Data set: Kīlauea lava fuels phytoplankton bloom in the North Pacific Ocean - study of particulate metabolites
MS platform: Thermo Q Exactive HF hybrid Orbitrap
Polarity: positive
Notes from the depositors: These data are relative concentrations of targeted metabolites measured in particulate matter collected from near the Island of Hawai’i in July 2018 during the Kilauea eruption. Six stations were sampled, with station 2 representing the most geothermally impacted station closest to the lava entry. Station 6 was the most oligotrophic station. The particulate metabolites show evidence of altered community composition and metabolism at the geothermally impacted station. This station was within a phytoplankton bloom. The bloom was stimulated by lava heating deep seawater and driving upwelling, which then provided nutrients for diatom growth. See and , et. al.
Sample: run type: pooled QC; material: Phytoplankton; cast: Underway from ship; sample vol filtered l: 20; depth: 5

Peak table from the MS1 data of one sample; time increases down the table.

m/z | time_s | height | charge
126.0552 | 33 | 3.5e4 | -
445.1202 | 33 | 3.5e4 | -
245.9155 | 33 | 3.5e4 | -
101.0602 | 34 | 8.1e5 | 1
97.0653 | 34 | 4.5e5 | -
113.0600 | 34 | 4.5e5 | 1
114.0916 | 34 | 4.2e5 | -
231.1162 | 34 | 3.2e5 | -
125.0599 | 34 | 2.4e5 | -
127.1119 | 34 | 1.7e5 | -
133.9681 | 34 | 1.2e5 | -
136.0758 | 34 | 1.1e5 | -
180.9898 | 34 | 1.0e5 | -
170.9610 | 34 | 9.7e4 | -
110.5206 | 34 | 9.1e4 | -
193.0384 | 34 | 7.4e4 | -
126.9825 | 34 | 6.1e4 | -
153.0546 | 34 | 5.7e4 | -
141.0546 | 34 | 5.6e4 | -
165.0911 | 34 | 4.6e4 | -
206.0257 | 34 | 4.5e4 | -
279.0192 | 34 | 4.2e4 | -
117.0549 | 34 | 4.0e4 | -
276.9132 | 34 | 3.7e4 | -
163.0390 | 34 | 3.5e4 | -
115.0757 | 34 | 8.8e5 | -
94.0059 | 34 | 8.3e5 | -
159.9692 | 34 | 5.4e5 | -
111.0808 | 34 | 4.9e5 | -
127.0755 | 34 | 4.6e5 | 1
95.0190 | 34 | 4.3e5 | -
139.1118 | 34 | 3.6e5 | -
96.0030 | 34 | 2.9e5 | -
109.1016 | 34 | 2.7e5 | -
99.0445 | 34 | 2.4e5 | -
119.0687 | 34 | 1.8e5 | -
111.0444 | 34 | 1.8e5 | -
153.1274 | 34 | 1.4e5 | -
237.9379 | 34 | 1.3e5 | -
107.0859 | 34 | 1.2e5 | -
259.1476 | 34 | 1.1e5 | -
167.1067 | 34 | 1.0e5 | -
155.9908 | 34 | 8.8e4 | -
163.1329 | 34 | 7.6e4 | -
222.1126 | 34 | 6.9e4 | -
114.0553 | 34 | 5.7e4 | -
149.0962 | 34 | 4.7e4 | -
102.0135 | 34 | 6.2e5 | -
176.0134 | 34 | 6.0e5 | -
143.1067 | 34 | 5.9e5 | 1
94.0656 | 34 | 4.7e5 | -
125.0963 | 34 | 4.4e5 | -
199.0295 | 34 | 4.3e5 | -
95.0860 | 34 | 3.4e5 | -
113.0964 | 34 | 3.3e5 | -
136.0216 | 34 | 3.1e5 | -
139.0754 | 34 | 2.9e5 | -
153.0910 | 34 | 2.3e5 | -
157.1224 | 34 | 2.2e5 | -
100.1125 | 34 | 2.1e5 | -
260.9539 | 34 | 2.1e5 | -
116.0709 | 34 | 1.9e5 | -
177.0547 | 34 | 1.5e5 | -
137.0598 | 34 | 1.4e5 | -
157.0860 | 34 | 1.4e5 | -
185.1537 | 34 | 1.3e5 | -
138.9954 | 34 | 1.1e5 | -
135.0441 | 34 | 8.5e4 | -
98.0605 | 34 | 8.3e4 | -
171.1016 | 34 | 7.9e4 | -
149.0598 | 34 | 7.9e4 | -
198.0010 | 34 | 6.9e4 | -
167.1430 | 34 | 6.5e4 | -
135.1016 | 34 | 5.5e4 | -
197.1536 | 34 | 5.3e4 | -
146.9804 | 35 | 8.5e5 | -
171.0345 | 35 | 4.3e5 | -
171.1380 | 35 | 1.7e5 | -
116.1073 | 35 | 1.5e5 | -
177.0609 | 35 | 4.8e5 | -
142.0350 | 35 | 8.8e5 | -
168.0254 | 35 | 8.2e5 | -
206.4680 | 35 | 8.0e5 | -
106.0504 | 35 | 6.6e5 | -
208.4832 | 35 | 6.2e5 | -
185.0235 | 35 | 5.9e5 | -
239.0336 | 35 | 5.5e5 | -
255.9448 | 35 | 4.7e5 | -
169.5637 | 35 | 4.5e5 | -
117.0607 | 36 | 9.2e5 | -
265.9668 | 36 | 9.0e5 | -
287.9662 | 36 | 8.8e5 | -
274.4602 | 36 | 8.7e5 | -
339.9459 | 36 | 8.5e5 | -
176.5538 | 36 | 7.5e5 | -
129.9794 | 36 | 7.2e5 | -
360.4412 | 36 | 7.1e5 | -
347.9170 | 36 | 6.8e5 | -
285.9457 | 36 | 9.3e5 | -
103.5512 | 36 | 7.0e5 | -
348.9329 | 36 | 6.9e5 | -
310.9511 | 36 | 6.6e5 | -
105.4925 | 36 | 9.2e5 | -
180.5731 | 36 | 9.0e5 | -
114.5588 | 36 | 9.0e5 | -
155.9803 | 36 | 8.7e5 | -
371.4264 | 36 | 8.0e5 | -
298.9334 | 36 | 7.8e5 | -
452.8751 | 36 | 7.4e5 | -
298.9501 | 36 | 6.8e5 | -
246.4906 | 36 | 6.2e5 | -
365.9092 | 37 | 9.1e5 | -
350.9131 | 37 | 9.1e5 | -
219.4680 | 37 | 9.0e5 | -
367.9237 | 37 | 8.8e5 | -
424.8790 | 37 | 8.7e5 | -
257.9986 | 37 | 8.7e5 | -
148.4919 | 37 | 8.6e5 | -
148.9905 | 37 | 8.3e5 | -
374.9142 | 37 | 8.2e5 | -
312.4562 | 37 | 8.0e5 | -
377.2430 | 37 | 8.0e5 | -
432.8680 | 37 | 7.8e5 | -
327.9764 | 37 | 7.5e5 | -
196.0389 | 37 | 7.2e5 | -
302.4392 | 37 | 6.9e5 | -
300.4412 | 37 | 6.9e5 | -
483.3746 | 37 | 6.5e5 | -
202.4739 | 37 | 5.5e5 | -
502.8714 | 37 | 9.3e5 | -
121.9923 | 37 | 9.1e5 | -
366.9250 | 37 | 9.1e5 | -
258.4966 | 37 | 9.0e5 | -
500.3511 | 37 | 8.9e5 | -
438.4025 | 37 | 8.9e5 | 2
351.9115 | 37 | 8.8e5 | -
176.5241 | 37 | 8.7e5 | -
453.3812 | 37 | 8.4e5 | -
164.4918 | 37 | 8.3e5 | -
210.4627 | 37 | 8.2e5 | -
458.5333 | 37 | 8.0e5 | -
306.9385 | 37 | 7.5e5 | -
310.4412 | 37 | 7.4e5 | -
139.4867 | 37 | 6.9e5 | -
308.4299 | 37 | 6.8e5 | -
321.9363 | 37 | 6.7e5 | -
263.9337 | 37 | 6.7e5 | -
209.4462 | 37 | 6.6e5 | -
504.8690 | 37 | 6.6e5 | -
319.4465 | 37 | 6.2e5 | -
258.9549 | 37 | 6.0e5 | -
371.9169 | 37 | 5.8e5 | -
437.4035 | 37 | 9.3e5 | 2
360.4096 | 37 | 9.1e5 | -
356.9220 | 37 | 9.0e5 | -
292.4174 | 37 | 8.9e5 | -
262.9658 | 37 | 8.4e5 | -
241.4542 | 37 | 8.4e5 | -
270.9544 | 37 | 7.0e5 | -
222.5841 | 37 | 6.7e5 | -
375.3888 | 37 | 6.3e5 | -
382.9035 | 37 | 6.2e5 | -
145.4889 | 37 | 6.2e5 | -
156.9969 | 38 | 9.1e5 | -
231.9746 | 38 | 8.4e5 | -
307.4577 | 38 | 7.0e5 | -
173.4970 | 38 | 6.8e5 | -
291.9286 | 38 | 9.0e5 | -
126.9897 | 38 | 6.4e5 | -
193.0653 | 38 | 6.4e5 | -
279.9008 | 39 | 9.2e5 | -
396.7364 | 39 | 7.6e5 | -
446.6634 | 39 | 4.0e5 | -
514.6507 | 39 | 3.9e5 | -
336.7806 | 39 | 3.8e5 | -
404.6822 | 39 | 3.5e5 | -
504.6215 | 39 | 3.3e5 | -
208.8586 | 39 | 3.2e5 | -
414.7113 | 39 | 2.8e5 | -
366.7199 | 39 | 6.6e5 | -
630.5681 | 39 | 1.9e5 | -
306.7655 | 41 | 9.3e5 | -
366.7210 | 41 | 8.9e5 | -
192.8811 | 41 | 8.8e5 | -
192.8452 | 41 | 8.1e5 | -
252.8007 | 41 | 6.5e5 | -
486.6317 | 41 | 6.2e5 | -
660.5068 | 41 | 5.8e5 | -
393.7156 | 41 | 5.7e5 | -
654.5296 | 41 | 5.5e5 | -
598.5542 | 41 | 5.0e5 | -
289.8332 | 41 | 4.3e5 | -
422.6822 | 41 | 4.3e5 | -
758.4511 | 41 | 4.3e5 | -
333.8112 | 41 | 3.9e5 | -
250.8001 | 41 | 3.5e5 | -
298.7764 | 41 | 3.5e5 | -
856.3715 | 41 | 3.3e5 | -
764.4421 | 41 | 3.2e5 | -
482.6380 | 41 | 9.3e5 | -
544.5898 | 41 | 9.1e5 | -
592.6069 | 41 | 9.0e5 | -
426.6764 | 41 | 9.0e5 | -
680.5021 | 41 | 8.8e5 | -
698.4953 | 41 | 8.7e5 | -
540.5957 | 41 | 8.6e5 | -
798.4158 | 41 | 8.6e5 | -
444.6736 | 41 | 8.6e5 | -
390.7198 | 41 | 8.4e5 | -
612.5604 | 41 | 8.1e5 | -
682.4990 | 41 | 8.1e5 | -
640.5370 | 41 | 8.0e5 | -
602.5483 | 41 | 7.7e5 | -
600.5515 | 41 | 7.7e5 | -
231.8746 | 41 | 7.6e5 | -
190.8481 | 41 | 7.6e5 | -
522.6225 | 41 | 7.6e5 | -
718.4651 | 41 | 7.5e5 | -
720.4896 | 41 | 7.4e5 | -
620.5472 | 41 | 7.4e5 | -
320.7703 | 41 | 7.4e5 | -
414.6933 | 41 | 7.4e5 | -
706.4835 | 41 | 7.2e5 | -
828.4354 | 41 | 7.2e5 | -
368.7183 | 41 | 7.1e5 | -
800.4127 | 41 | 7.1e5 | -
670.5193 | 41 | 7.1e5 | -
356.7348 | 41 | 7.0e5 | -
233.8716 | 41 | 6.8e5 | -
716.4684 | 41 | 6.7e5 | -
554.6023 | 41 | 6.7e5 | -
658.5098 | 41 | 6.6e5 | -
840.4002 | 41 | 6.5e5 | -
720.4619 | 41 | 6.3e5 | -
532.6073 | 41 | 6.3e5 | -
728.4773 | 41 | 6.3e5 | -
626.5382 | 41 | 6.1e5 | -
291.8302 | 41 | 6.1e5 | -
568.5799 | 41 | 6.0e5 | -
796.4187 | 41 | 6.0e5 | -
250.8397 | 41 | 5.9e5 | -
238.8204 | 41 | 5.8e5 | -
760.4481 | 41 | 5.8e5 | -
502.6328 | 41 | 5.7e5 | -
648.5245 | 41 | 5.7e5 | -
308.7585 | 41 | 5.7e5 | -
826.4385 | 41 | 5.6e5 | -
598.5980 | 41 | 5.3e5 | -
364.7244 | 41 | 5.3e5 | -
389.7213 | 41 | 5.2e5 | -
510.6211 | 41 | 5.2e5 | -
655.5281 | 41 | 5.0e5 | -
656.5569 | 41 | 5.0e5 | -
708.4798 | 41 | 5.0e5 | -
794.4217 | 41 | 5.0e5 | -
452.6618 | 41 | 4.8e5 | -
770.4766 | 41 | 4.7e5 | -
398.7079 | 41 | 4.7e5 | -
678.5044 | 41 | 4.6e5 | -
653.5310 | 41 | 4.6e5 | -
818.4060 | 41 | 4.6e5 | -
838.4051 | 41 | 4.4e5 | -
590.5659 | 41 | 4.3e5 | -
154.8803 | 41 | 4.2e5 | -
538.5985 | 41 | 4.1e5 | -
876.3651 | 41 | 3.9e5 | -
663.5152 | 41 | 3.8e5 | -
279.8470 | 41 | 3.8e5 | -
662.5038 | 41 | 3.7e5 | -
714.4717 | 41 | 3.6e5 | -
580.5810 | 41 | 3.6e5 | -
656.5126 | 41 | 3.6e5 | -
210.8557 | 41 | 3.6e5 | -
832.4293 | 41 | 3.4e5 | -
480.6408 | 41 | 3.3e5 | -
112.8960 | 41 | 8.7e5 | -
654.5597 | 41 | 8.1e5 | -
474.6924 | 41 | 8.0e5 | -
710.5212 | 41 | 7.0e5 | -
318.7916 | 41 | 6.9e5 | -
712.5182 | 41 | 6.7e5 | -
496.6435 | 41 | 5.8e5 | -
650.5655 | 41 | 5.8e5 | -
202.8561 | 41 | 5.7e5 | -
830.4320 | 41 | 5.5e5 | -
474.6480 | 41 | 4.7e5 | -
482.6809 | 41 | 4.0e5 | -
590.6098 | 41 | 3.8e5 | -
436.7051 | 41 | 3.6e5 | -
310.7555 | 41 | 2.9e5 | -
516.6561 | 42 | 9.2e5 | -
364.7665 | 42 | 8.9e5 | -
620.5921 | 42 | 8.6e5 | -
396.7436 | 42 | 8.4e5 | -
175.1189 | 42 | 8.2e5 | -
794.4672 | 42 | 8.1e5 | -
602.6359 | 42 | 8.0e5 | -
730.5186 | 42 | 7.9e5 | -
186.8965 | 42 | 7.9e5 | -
246.8522 | 42 | 7.8e5 | -
376.7505 | 42 | 7.5e5 | -
736.5094 | 42 | 7.4e5 | -
514.6589 | 42 | 7.4e5 | -
342.7792 | 42 | 7.3e5 | -
574.6142 | 42 | 6.8e5 | -
678.5508 | 42 | 6.8e5 | -
200.8769 | 42 | 6.5e5 | -
241.9995 | 42 | 6.3e5 | -
504.6754 | 42 | 6.2e5 | -
532.6513 | 42 | 5.9e5 | -
306.8079 | 42 | 5.4e5 | -
632.5716 | 42 | 5.4e5 | -
446.7166 | 42 | 5.3e5 | -
454.7024 | 42 | 5.2e5 | -
202.8739 | 42 | 4.9e5 | -
98.9203 | 42 | 4.8e5 | -
540.6397 | 42 | 4.8e5 | -
494.6617 | 42 | 4.6e5 | -
225.9258 | 42 | 4.1e5 | -
378.7471 | 42 | 3.8e5 | -
227.9229 | 42 | 3.3e5 | -
742.5444 | 42 | 8.5e5 | -
546.6744 | 42 | 8.4e5 | -
544.6773 | 42 | 8.1e5 | -
328.8202 | 42 | 7.7e5 | -
326.8231 | 42 | 7.4e5 | -
686.5828 | 42 | 6.8e5 | -
662.5916 | 42 | 6.5e5 | -
484.7213 | 42 | 6.5e5 | -
800.5027 | 42 | 5.8e5 | -
802.4996 | 42 | 5.1e5 | -
444.7373 | 42 | 5.0e5 | -
692.6176 | 42 | 9.0e5 | -
388.8616 | 42 | 8.6e5 | -
406.7724 | 42 | 7.9e5 | -
194.9282 | 42 | 7.8e5 | -
554.7061 | 42 | 7.8e5 | -
498.7444 | 42 | 7.7e5 | -
150.9323 | 42 | 7.6e5 | -
466.7284 | 42 | 7.4e5 | -
268.8642 | 42 | 7.2e5 | -
752.5732 | 42 | 7.1e5 | -
348.8138 | 42 | 6.7e5 | -
506.7763 | 42 | 6.6e5 | -
494.7502 | 42 | 6.4e5 | -
220.9344 | 42 | 6.4e5 | -
396.7898 | 42 | 6.3e5 | -
446.8203 | 42 | 6.0e5 | -
614.6618 | 42 | 5.9e5 | -
290.8665 | 42 | 5.8e5 | -
165.0886 | 42 | 5.5e5 | -
754.5699 | 42 | 5.3e5 | -
210.9056 | 42 | 4.9e5 | -
672.6205 | 42 | 4.9e5 | -
670.6234 | 42 | 4.8e5 | -
336.8519 | 42 | 4.7e5 | -
524.6870 | 42 | 4.6e5 | -
270.8614 | 42 | 4.4e5 | -
250.0507 | 42 | 4.0e5 | -
386.7785 | 42 | 4.0e5 | -
167.0679 | 42 | 3.6e5 | -
214.0062 | 42 | 3.3e5 | -
205.0683 | 42 | 3.2e5 | -
330.9029 | 42 | 8.9e5 | -
277.0981 | 42 | 8.1e5 | -
245.0784 | 42 | 6.5e5 | -
232.9079 | 42 | 5.1e5 | -
348.8251 | 42 | 4.7e5 | -
124.0372 | 42 | 4.4e5 | -
179.0678 | 42 | 4.2e5 | -
185.1148 | 42 | 3.5e5 | -
179.1041 | 42 | 3.4e5 | -
181.0834 | 42 | 3.2e5 | -
365.1055 | 43 | 7.2e5 | -
170.0683 | 43 | 6.3e5 | -
277.0894 | 43 | 6.0e5 | -
129.0660 | 43 | 4.3e5 | -
192.0243 | 43 | 4.3e5 | -
136.0469 | 43 | 9.1e5 | -
148.0605 | 43 | 8.5e5 | -
130.0500 | 43 | 3.5e5 | -
435.1046 | 43 | 3.0e5 | -
148.0968 | 43 | 5.9e5 | -
664.5288 | 43 | 5.4e5 | -
122.1084 | 43 | 5.3e5 | -
371.0093 | 43 | 4.0e5 | -
530.6113 | 43 | 3.9e5 | -
458.7078 | 43 | 3.9e5 | -
642.5345 | 43 | 3.6e5 | -
542.5940 | 43 | 3.2e5 | -
222.5841 | 43 | 2.9e5 | -
290.8481 | 43 | 2.9e5 | -
662.5316 | 43 | 2.9e5 | -
282.8349 | 44 | 7.1e5 | -
173.0921 | 44 | 5.9e5 | -
456.7109 | 44 | 4.7e5 | -
584.5757 | 44 | 4.5e5 | -
248.8068 | 44 | 4.4e5 | -
277.8501 | 44 | 4.0e5 | -
396.7553 | 44 | 3.7e5 | -
